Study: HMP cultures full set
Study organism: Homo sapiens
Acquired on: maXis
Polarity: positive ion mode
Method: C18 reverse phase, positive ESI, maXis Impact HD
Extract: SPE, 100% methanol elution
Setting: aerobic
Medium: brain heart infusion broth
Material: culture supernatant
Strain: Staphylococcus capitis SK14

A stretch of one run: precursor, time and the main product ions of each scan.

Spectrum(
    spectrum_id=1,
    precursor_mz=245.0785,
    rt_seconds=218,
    ions=[(245.0774,999),(233.0175,62),(217.0465,74),(190.0531,133),(157.9913,78),(157.0865,68),(154.0675,43),(120.0808,149)]
)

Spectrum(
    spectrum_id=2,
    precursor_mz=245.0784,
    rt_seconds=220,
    ions=[(245.0776,999),(233.1131,124),(226.1811,53),(218.0608,140),(217.0105,67),(201.0391,110),(199.0403,87),(196.0657,50),(183.1507,70),(178.0166,114),(155.9988,87),(144.0793,70),(120.0816,187),(98.0594,94),(83.0192,67)]
)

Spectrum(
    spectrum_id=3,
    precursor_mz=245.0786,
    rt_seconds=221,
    ions=[(245.0784,999),(243.1784,44),(222.9915,76),(217.1372,60),(211.1389,63),(176.0644,63),(164.9839,35),(154.0735,67),(120.0804,79)]
)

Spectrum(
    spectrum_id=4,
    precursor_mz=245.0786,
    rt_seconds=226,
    ions=[(245.0794,999),(229.1120,67),(226.1870,67),(226.1114,108),(225.0463,71),(224.9970,57),(217.0673,149),(215.0916,128),(193.0246,108),(172.0327,71),(171.0330,91),(164.9998,105),(154.0764,81),(128.9872,81),(122.9969,105),(120.0803,385),(103.0530,71),(84.0203,101)]
)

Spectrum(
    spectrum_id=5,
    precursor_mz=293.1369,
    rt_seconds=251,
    ions=[(293.1352,999),(291.1106,75),(285.1080,75),(275.1929,53),(269.9344,115),(264.1553,93),(256.8421,80),(238.0780,124),(233.1237,107),(219.0124,93),(159.9673,80),(139.0152,129)]
)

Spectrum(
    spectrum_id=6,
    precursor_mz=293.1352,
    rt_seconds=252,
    ions=[(293.1393,999),(267.0969,78),(251.8504,65),(237.1541,55),(232.9534,72),(231.0644,91),(229.1182,46),(227.0278,39),(218.8847,59),(205.1518,108),(189.0194,95),(149.1315,98),(130.9885,55),(124.1124,78),(115.9652,49),(111.0247,65),(110.9744,55),(84.9605,95)]
)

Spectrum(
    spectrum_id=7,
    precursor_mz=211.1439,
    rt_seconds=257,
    ions=[(211.1416,999),(191.0420,99),(171.1143,87),(156.1526,46),(155.0730,77),(151.0806,99),(138.1281,74),(125.0958,96),(98.0602,71),(86.0968,77)]
)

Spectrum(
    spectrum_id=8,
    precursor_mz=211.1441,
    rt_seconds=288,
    ions=[(211.1461,999),(196.9948,63),(186.9640,72),(183.1452,72),(167.1004,42),(155.1507,51),(125.0766,83),(98.0593,146)]
)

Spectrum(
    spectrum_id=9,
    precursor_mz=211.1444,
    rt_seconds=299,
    ions=[(211.1458,999),(193.0616,41),(192.0223,51),(184.1547,39),(181.0681,37),(169.0600,59),(155.1632,55),(143.0743,35),(114.0892,74),(86.9737,41),(86.0970,165)]
)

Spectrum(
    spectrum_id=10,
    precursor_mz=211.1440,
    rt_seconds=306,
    ions=[(211.1458,999),(175.1299,59),(155.0760,68),(154.0729,115),(138.1276,56),(123.0082,51),(114.0940,37),(96.0422,39),(87.0993,42),(86.0946,193)]
)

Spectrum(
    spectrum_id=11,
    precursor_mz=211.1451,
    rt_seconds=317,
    ions=[(211.1416,999),(209.1317,121),(183.1463,149),(169.0082,76),(168.1316,90),(159.0940,55),(151.0857,83),(138.1253,97),(124.9864,93),(117.9955,69),(86.0940,114)]
)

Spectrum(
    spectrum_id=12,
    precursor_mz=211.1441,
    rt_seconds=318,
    ions=[(211.1459,999),(185.1647,52),(183.1575,75),(179.9918,92),(127.0908,95),(118.0516,61),(99.9871,58),(98.0615,113),(86.0958,217)]
)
